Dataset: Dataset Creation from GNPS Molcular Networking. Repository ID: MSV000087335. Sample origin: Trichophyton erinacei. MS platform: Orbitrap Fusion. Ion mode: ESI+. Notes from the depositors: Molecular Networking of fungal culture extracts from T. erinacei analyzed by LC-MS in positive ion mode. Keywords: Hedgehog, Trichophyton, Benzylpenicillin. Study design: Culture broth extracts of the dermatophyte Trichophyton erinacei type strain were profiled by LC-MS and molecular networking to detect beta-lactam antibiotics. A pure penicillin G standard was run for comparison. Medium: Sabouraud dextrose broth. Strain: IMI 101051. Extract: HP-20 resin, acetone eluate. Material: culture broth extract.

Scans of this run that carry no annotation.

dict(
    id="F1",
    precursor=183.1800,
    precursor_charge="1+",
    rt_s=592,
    peak_mz=[70.0651, 127.1051, 138.1481, 139.1291, 155.1601, 156.1141],
    ab=[46, 102, 879, 72, 999, 99]
)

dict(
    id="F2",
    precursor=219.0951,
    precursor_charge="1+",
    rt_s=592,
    peak_mz=[175.9110, 192.1330, 202.0010, 214.1290, 215.0690, 216.0111, 217.1050],
    ab=[57, 101, 36, 80, 559, 999, 58]
)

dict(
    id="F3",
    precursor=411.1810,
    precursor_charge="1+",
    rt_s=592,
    peak_mz=[140.1221, 237.0961, 254.0720, 255.1401, 305.1291, 306.1171, 333.1230, 349.2121, 350.2401, 351.1310, 352.1000, 353.1411, 367.0431, 376.0570, 377.0651, 393.1560, 394.1800, 395.0911],
    ab=[34, 122, 88, 49, 68, 39, 78, 37, 75, 999, 397, 35, 32, 59, 56, 472, 909, 205]
)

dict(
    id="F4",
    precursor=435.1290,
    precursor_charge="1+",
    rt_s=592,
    peak_mz=[157.1441, 261.0460, 262.1151, 278.1140, 279.1161, 280.0731, 330.1181, 357.0250, 374.1941, 375.1471, 376.0581, 377.0280, 391.1011, 393.1271, 399.2141, 400.1540, 401.0970, 417.1360, 418.1641, 419.1500],
    ab=[52, 147, 47, 236, 207, 46, 32, 33, 60, 999, 322, 32, 43, 32, 42, 34, 39, 762, 831, 179]
)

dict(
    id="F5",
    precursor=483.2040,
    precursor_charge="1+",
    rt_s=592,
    peak_mz=[394.1561, 417.1461, 418.1630, 423.1591, 424.1660, 435.1480, 436.2050, 441.1641, 448.1690, 454.1740, 455.1851, 464.3111, 465.1810, 466.1240, 467.1550],
    ab=[35, 144, 33, 120, 55, 999, 188, 86, 32, 47, 44, 64, 224, 145, 34]
)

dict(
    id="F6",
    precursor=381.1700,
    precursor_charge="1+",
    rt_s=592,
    peak_mz=[170.0180, 170.9611, 261.1471, 267.1951, 268.1170, 282.0940, 296.1431, 297.1541, 306.1670, 308.1181, 309.1010, 310.1891, 311.2820, 312.1711, 313.0861, 320.1641, 322.1151, 325.1960, 333.0280, 334.0721, 335.0980, 336.1031, 337.0610, 344.0770, 351.2861, 352.1311, 353.2681, 354.2251, 362.2120, 363.1070, 364.1891],
    ab=[34, 31, 31, 78, 74, 40, 116, 67, 68, 38, 47, 35, 34, 540, 97, 58, 45, 32, 78, 91, 97, 94, 48, 34, 68, 135, 999, 311, 218, 204, 287]
)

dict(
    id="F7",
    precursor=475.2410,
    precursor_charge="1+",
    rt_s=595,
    peak_mz=[205.0811, 251.1081, 312.1641, 429.2060, 430.1990, 447.1910, 457.2070, 458.1940],
    ab=[30, 35, 64, 999, 294, 156, 378, 58]
)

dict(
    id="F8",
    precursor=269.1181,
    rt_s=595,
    peak_mz=[165.0481, 182.0491, 183.0671, 223.0960, 251.0881],
    ab=[36, 999, 34, 608, 180]
)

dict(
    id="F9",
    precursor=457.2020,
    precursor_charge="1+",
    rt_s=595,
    peak_mz=[136.0691, 177.1561, 205.1591, 429.1441, 430.2061],
    ab=[188, 35, 138, 999, 113]
)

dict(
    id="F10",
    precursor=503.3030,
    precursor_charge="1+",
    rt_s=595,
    peak_mz=[175.1261, 177.1121, 219.1691, 221.1641, 223.1881, 239.1880, 265.1291, 267.1381, 283.1790, 309.2090, 311.1931, 327.1931, 353.1441, 371.2081, 397.2801, 415.2141, 416.2001, 436.2431, 437.2000, 441.3340, 459.2131, 460.2171, 466.2220, 467.1981, 473.2780, 474.1841, 484.1731, 485.2350, 486.2511],
    ab=[105, 852, 81, 441, 37, 37, 541, 50, 169, 500, 35, 152, 347, 245, 245, 786, 44, 33, 114, 115, 999, 38, 59, 66, 79, 54, 156, 423, 40]
)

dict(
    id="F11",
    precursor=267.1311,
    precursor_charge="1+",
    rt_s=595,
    peak_mz=[195.0981, 207.0141, 207.9881, 208.9121, 220.0921, 221.1071, 222.2051, 223.0241, 224.0501, 225.0611, 235.0961, 235.9230, 237.0281, 238.0700, 239.1831, 241.0120, 248.0721, 249.0481, 250.0991, 251.1131, 263.0770],
    ab=[103, 220, 91, 63, 114, 154, 72, 860, 168, 51, 57, 50, 45, 70, 69, 158, 30, 999, 198, 70, 102]
)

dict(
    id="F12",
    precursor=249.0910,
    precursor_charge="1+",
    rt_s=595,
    peak_mz=[142.9611, 154.0600, 178.0690, 179.0530, 180.0540, 183.1100, 191.9481, 203.9191, 206.0110, 206.9221, 219.2070, 220.0791, 221.0351, 222.0781, 222.9921, 230.1910, 231.0530, 232.1051, 233.1641, 234.1371, 235.0330, 246.0690, 247.0050],
    ab=[31, 58, 36, 42, 37, 41, 76, 55, 188, 106, 134, 513, 999, 494, 71, 62, 407, 279, 100, 404, 31, 42, 137]
)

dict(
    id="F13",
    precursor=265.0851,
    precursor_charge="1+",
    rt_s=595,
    peak_mz=[122.0121, 152.0450, 154.9210, 194.9761, 205.2291, 205.9750, 207.1421, 207.9701, 209.0220, 210.1100, 219.0901, 220.1440, 221.0941, 222.1010, 223.0231, 224.0331, 234.2511, 235.1740, 236.0801, 237.1680, 238.0721, 239.0120, 246.1810, 247.1480, 248.0151, 249.0561, 250.1850, 251.1451, 252.0321],
    ab=[72, 44, 34, 47, 86, 30, 175, 79, 54, 104, 169, 74, 480, 331, 234, 71, 37, 103, 163, 584, 267, 157, 39, 383, 85, 312, 999, 125, 47]
)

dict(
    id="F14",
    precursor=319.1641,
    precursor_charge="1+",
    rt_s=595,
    peak_mz=[139.1071, 153.0511, 164.0691, 166.0891, 167.0821, 181.1381, 192.0970, 193.1060, 194.1201, 195.0241, 209.1681, 221.1771, 222.2160, 223.1251, 235.1491, 248.9901, 251.1791, 263.0691, 291.1490, 292.2350, 301.0590],
    ab=[38, 193, 241, 186, 121, 138, 38, 56, 999, 103, 183, 85, 91, 205, 251, 36, 261, 82, 529, 94, 34]
)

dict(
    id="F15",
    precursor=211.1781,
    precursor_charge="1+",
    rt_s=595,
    peak_mz=[69.0021, 86.0291, 112.9900, 127.0741, 138.1460, 154.0400, 155.1501, 156.0571, 165.9991, 167.1290, 183.1571, 184.1281, 194.1241],
    ab=[34, 927, 33, 58, 103, 31, 273, 63, 55, 41, 999, 175, 154]
)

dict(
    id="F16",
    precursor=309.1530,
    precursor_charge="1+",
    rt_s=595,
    peak_mz=[162.1041, 165.1471, 166.0730, 212.1791, 213.1731, 233.2031, 240.1471, 253.1061, 254.1121, 262.0451, 280.1340, 281.1471, 282.1051, 290.0610, 291.2591, 292.2261],
    ab=[37, 723, 140, 723, 114, 228, 71, 403, 66, 55, 44, 999, 257, 37, 105, 40]
)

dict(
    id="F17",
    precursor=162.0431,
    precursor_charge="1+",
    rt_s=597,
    peak_mz=[120.0821, 134.1020, 144.0591],
    ab=[999, 320, 102]
)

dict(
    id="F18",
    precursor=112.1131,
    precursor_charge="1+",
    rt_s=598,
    peak_mz=[66.9501, 68.9911, 70.0201, 84.0951, 95.0881],
    ab=[108, 346, 152, 337, 999]
)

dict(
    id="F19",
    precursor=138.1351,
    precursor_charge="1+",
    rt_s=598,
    peak_mz=[82.0251, 93.0831, 95.1201, 96.0661, 110.0921, 110.9601, 120.1291, 121.0941],
    ab=[30, 67, 176, 668, 999, 35, 58, 157]
)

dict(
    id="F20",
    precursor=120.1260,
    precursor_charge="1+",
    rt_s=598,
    peak_mz=[78.9961, 79.9991, 93.0840, 103.0541, 104.1081],
    ab=[375, 99, 390, 999, 66]
)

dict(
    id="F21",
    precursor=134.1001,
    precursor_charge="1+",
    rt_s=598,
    peak_mz=[66.9501, 67.9921, 79.0471, 80.0321, 91.0081, 92.0570, 93.0941, 105.1041, 106.0831, 107.0891, 115.0621, 117.1271, 119.1141],
    ab=[103, 148, 35, 556, 161, 39, 345, 208, 139, 463, 70, 999, 469]
)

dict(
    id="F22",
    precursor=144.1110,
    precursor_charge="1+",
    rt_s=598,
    peak_mz=[76.9461, 83.9940, 97.0251, 115.0351, 116.0730, 117.1361, 118.1601, 126.0100, 127.0340, 128.8301],
    ab=[32, 42, 158, 180, 45, 999, 40, 92, 169, 40]
)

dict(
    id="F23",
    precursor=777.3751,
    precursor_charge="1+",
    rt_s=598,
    peak_mz=[418.3071, 490.1800, 492.0990, 504.2360, 534.1960, 564.1550, 565.1931, 566.1851, 577.4611, 604.1600, 605.3560, 631.0450, 635.8151, 643.2090, 650.1871, 662.1130, 664.3151, 707.2030, 710.3730, 721.9301, 732.2870, 737.0010, 738.6931, 740.2250, 741.3180, 742.0950, 745.2950, 748.3590, 749.3071, 750.3360, 755.1541, 758.3591, 759.3381, 760.3141, 763.3180, 768.7811],
    ab=[74, 105, 165, 76, 91, 80, 117, 100, 75, 97, 120, 162, 100, 97, 187, 84, 115, 199, 80, 122, 124, 164, 88, 146, 123, 101, 170, 263, 100, 260, 73, 747, 613, 999, 77, 116]
)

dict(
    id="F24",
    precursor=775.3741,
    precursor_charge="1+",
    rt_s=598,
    peak_mz=[425.4980, 434.2631, 491.1400, 493.0760, 507.1760, 510.3701, 577.1531, 586.9670, 596.1771, 601.2550, 603.2590, 615.2510, 622.2891, 632.1570, 637.6191, 643.5911, 686.3520, 707.0261, 710.2830, 714.2450, 721.1520, 722.2231, 731.3940, 732.2881, 733.9941, 739.2971, 740.1350, 745.2010, 746.2660, 748.3700, 756.0220, 757.3331, 758.2160, 759.4761, 763.3571, 767.0630],
    ab=[85, 196, 181, 85, 105, 103, 124, 115, 116, 82, 139, 121, 100, 87, 91, 200, 123, 126, 252, 83, 102, 87, 101, 82, 153, 337, 151, 193, 119, 227, 173, 494, 999, 277, 120, 231]
)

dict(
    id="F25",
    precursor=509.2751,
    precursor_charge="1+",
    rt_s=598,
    peak_mz=[309.1520, 339.0911, 381.0741, 396.3621, 407.2421, 438.0981, 440.4980, 464.2030, 480.1971, 481.2581, 482.2100, 491.2761],
    ab=[34, 78, 45, 189, 68, 32, 40, 51, 76, 999, 63, 251]
)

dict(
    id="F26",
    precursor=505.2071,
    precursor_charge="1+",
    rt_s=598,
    peak_mz=[294.2310, 311.3481, 318.1721, 319.1960, 334.1771, 335.0811, 339.1960, 340.2371, 392.2931, 401.1481, 402.2560, 430.0750, 459.1841, 460.1650, 476.1931, 477.2220, 478.3860, 486.2001, 487.2791, 488.1700],
    ab=[57, 32, 75, 59, 184, 144, 141, 109, 30, 54, 50, 35, 86, 73, 201, 406, 41, 255, 999, 35]
)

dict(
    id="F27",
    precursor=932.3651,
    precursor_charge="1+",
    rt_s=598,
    peak_mz=[382.1560, 410.3621, 438.2401, 495.2411, 496.2931, 535.2980, 551.2280, 552.2231, 553.2161, 703.3791, 721.2460, 722.2231, 744.6171, 762.3361, 763.2640, 767.6871, 818.3100, 819.2661, 896.3271, 914.2960],
    ab=[104, 38, 101, 999, 114, 48, 141, 509, 142, 84, 225, 87, 44, 374, 111, 70, 45, 91, 37, 61]
)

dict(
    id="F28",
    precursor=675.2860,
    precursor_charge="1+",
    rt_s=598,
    peak_mz=[280.9410, 351.2350, 379.1230, 383.0810, 387.1690, 421.8321, 436.1511, 460.1480, 475.3040, 489.0431, 506.0851, 529.1631, 549.2350, 560.3260, 562.1971, 578.3190, 586.2531, 588.3440, 594.8521, 600.1481, 609.0471, 610.0490, 611.4861, 618.1310, 619.7031, 621.1720, 625.8300, 631.1721, 639.2480, 645.3990, 647.1490, 657.2651, 658.2581, 659.0970, 666.1360, 666.8480],
    ab=[84, 82, 115, 125, 86, 64, 66, 105, 112, 86, 72, 69, 87, 85, 65, 75, 104, 65, 185, 179, 136, 99, 125, 133, 77, 96, 84, 116, 586, 164, 140, 999, 378, 68, 269, 83]
)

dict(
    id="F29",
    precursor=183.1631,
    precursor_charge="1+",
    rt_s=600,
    peak_mz=[70.0531, 86.1070, 127.0951, 138.1701, 139.1271, 155.1121, 156.1181],
    ab=[34, 44, 262, 999, 78, 796, 74]
)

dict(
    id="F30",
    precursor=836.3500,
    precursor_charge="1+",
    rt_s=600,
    peak_mz=[286.1800, 287.0390, 296.1610, 341.1511, 353.2140, 381.1701, 399.1701, 400.1360, 410.1971, 438.0840, 456.1951, 457.1020, 533.2010, 551.2361, 552.1780, 648.2311, 649.1771, 665.3351, 666.3290, 667.2480, 693.2081, 703.2770, 704.7111, 721.2811, 722.2731, 723.3370, 739.4031, 808.2521, 809.5190, 818.2930],
    ab=[152, 40, 34, 62, 38, 124, 999, 137, 44, 95, 454, 124, 47, 292, 53, 39, 30, 39, 449, 220, 37, 78, 57, 250, 155, 83, 41, 71, 37, 202]
)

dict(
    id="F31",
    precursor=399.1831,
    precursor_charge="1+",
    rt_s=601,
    peak_mz=[173.1171, 199.2501, 227.0611, 284.0861, 286.0901, 287.0670, 296.1320, 322.3061, 353.1551, 354.2191, 371.2461, 381.2281, 382.1901],
    ab=[35, 65, 128, 105, 791, 54, 32, 33, 135, 53, 999, 158, 57]
)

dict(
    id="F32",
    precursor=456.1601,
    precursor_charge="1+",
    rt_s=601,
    peak_mz=[143.0741, 171.0771, 266.1200, 284.1141, 286.1371, 287.0640, 341.1081, 342.1261, 399.2220, 400.0031, 420.3421, 438.1630, 439.0380],
    ab=[33, 157, 100, 206, 999, 217, 676, 185, 109, 34, 35, 232, 32]
)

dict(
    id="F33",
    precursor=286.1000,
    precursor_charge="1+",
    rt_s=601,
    peak_mz=[85.9831, 115.1351, 116.1121, 116.9981, 143.0850, 171.1031, 172.0381, 173.0721, 189.1471],
    ab=[35, 31, 745, 34, 228, 999, 93, 273, 95]
)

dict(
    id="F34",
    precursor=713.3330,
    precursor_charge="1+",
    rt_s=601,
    peak_mz=[330.0640, 340.1530, 422.1471, 445.1850, 474.1360, 524.7191, 528.3200, 551.2020, 564.2311, 566.1180, 577.2570, 580.1370, 599.2601, 600.2890, 616.2451, 640.2700, 641.3851, 643.0361, 643.7090, 647.1990, 667.4800, 668.1421, 669.2341, 670.7141, 675.2810, 676.2551, 677.2941, 678.2220, 684.1381, 685.3931, 686.5461, 694.2220, 695.1791, 696.2330, 704.1461, 705.1290],
    ab=[173, 115, 110, 117, 154, 195, 255, 176, 239, 111, 132, 264, 448, 243, 226, 135, 258, 127, 109, 186, 233, 231, 115, 433, 207, 301, 496, 395, 322, 305, 281, 707, 985, 999, 179, 399]
)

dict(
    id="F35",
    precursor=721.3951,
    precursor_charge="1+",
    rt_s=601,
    peak_mz=[297.0611, 308.9601, 371.0670, 466.1290, 493.2990, 523.1320, 527.0680, 550.0630, 562.2520, 581.9640, 599.5751, 600.7270, 609.3071, 618.2861, 619.3100, 622.9330, 627.1830, 650.3080, 655.1780, 659.0490, 664.3180, 680.3120, 683.0301, 684.5461, 685.9611, 688.1620, 691.1741, 692.5380, 693.8730, 699.5240, 702.6620, 703.6871, 704.3771, 708.5580, 712.6321, 713.3850],
    ab=[391, 131, 148, 130, 112, 161, 142, 110, 113, 154, 184, 103, 117, 159, 188, 229, 375, 155, 103, 230, 182, 282, 999, 480, 221, 230, 167, 177, 338, 219, 194, 750, 644, 274, 754, 626]
)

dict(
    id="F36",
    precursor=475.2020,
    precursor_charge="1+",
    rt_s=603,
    peak_mz=[251.0380, 312.0991, 429.2200, 430.1720, 447.2371, 448.2661, 456.3430, 457.1730, 458.1201],
    ab=[37, 59, 999, 259, 124, 32, 73, 391, 118]
)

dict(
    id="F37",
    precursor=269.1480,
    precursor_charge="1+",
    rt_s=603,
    peak_mz=[165.0081, 182.0711, 182.9431, 223.1321, 224.1311, 251.0740, 252.0591],
    ab=[48, 999, 125, 676, 72, 190, 33]
)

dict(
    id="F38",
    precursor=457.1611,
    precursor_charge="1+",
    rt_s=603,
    peak_mz=[136.1511, 205.0890, 410.1471, 412.2101, 416.3401, 429.1490, 430.1750, 438.2041, 439.1611, 440.1251, 445.6750, 448.5101],
    ab=[142, 72, 31, 65, 31, 999, 126, 83, 109, 60, 45, 31]
)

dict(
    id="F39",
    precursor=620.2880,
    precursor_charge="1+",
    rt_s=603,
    peak_mz=[358.9651, 371.0440, 433.1370, 445.0401, 460.1880, 477.1660, 490.1420, 494.3280, 505.1611, 520.1331, 521.2050, 531.2390, 532.3130, 544.3160, 549.1750, 552.7671, 553.5301, 554.3071, 559.2330, 560.1520, 566.1381, 575.2590, 576.0850, 583.2290, 584.2391, 585.2250, 591.2090, 592.2960, 593.3011, 601.3041, 602.2460, 603.2531, 604.2801, 610.1041, 611.2380, 611.9971],
    ab=[71, 66, 68, 111, 80, 110, 99, 88, 80, 98, 75, 95, 80, 115, 120, 104, 69, 83, 103, 102, 207, 137, 97, 280, 189, 110, 274, 375, 118, 549, 999, 309, 83, 66, 146, 91]
)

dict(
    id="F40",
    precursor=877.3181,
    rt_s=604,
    peak_mz=[387.1991, 406.2501, 415.2191, 463.1761, 640.2310, 730.2660, 731.0090, 849.3691, 850.3461, 859.1900],
    ab=[108, 57, 68, 146, 92, 291, 36, 999, 178, 31]
)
